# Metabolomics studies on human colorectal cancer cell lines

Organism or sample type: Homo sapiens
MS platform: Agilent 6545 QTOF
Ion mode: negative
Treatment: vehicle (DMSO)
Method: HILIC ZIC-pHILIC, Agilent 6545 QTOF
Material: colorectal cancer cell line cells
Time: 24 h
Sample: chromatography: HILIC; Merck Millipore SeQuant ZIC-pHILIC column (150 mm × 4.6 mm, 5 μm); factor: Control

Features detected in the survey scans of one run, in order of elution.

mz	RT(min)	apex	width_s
140.986	12.24	2.2e3	18
444.997	12.26	3.5e3	22
651.311	12.28	6.3e3	22
298.913	12.28	2.7e3	45
267.096	12.28	2.2e3	18
188.956	12.29	2.3e3	57
187.090	12.31	1.0e4	22
304.072	12.32	2.7e3	22
373.086	12.32	2.3e3	7
188.075	12.33	3.1e3	12
120.053	12.34	5.0e3	5
247.455	12.36	2.5e3	7
189.033	12.36	2.5e3	26
147.029	12.37	3.1e3	26
144.045	12.38	4.9e3	37
652.313	12.38	2.6e3	14
304.052	12.40	5.7e3	28
192.033	12.40	3.5e3	17
416.112	12.40	3.0e3	34
126.020	12.41	3.4e3	19
293.197	12.41	2.2e3	15
144.030	12.42	4.7e3	17
132.092	12.42	2.3e3	20
494.994	12.44	3.3e3	3
170.080	12.45	3.6e3	26
247.453	12.45	2.8e3	5
178.072	12.45	2.2e3	19
283.163	12.46	6.6e3	21
283.183	12.46	3.0e3	23
154.056	12.46	2.3e3	9
281.003	12.47	3.8e3	38
267.180	12.47	2.1e3	17
131.105	12.49	9.9e3	24
98.037	12.51	1.0e4	23
72.046	12.51	8.6e3	20
120.053	12.51	4.7e3	6
84.057	12.52	7.7e3	24
116.071	12.52	4.4e3	25
344.999	12.52	4.3e3	181
104.035	12.55	9.8e3	22
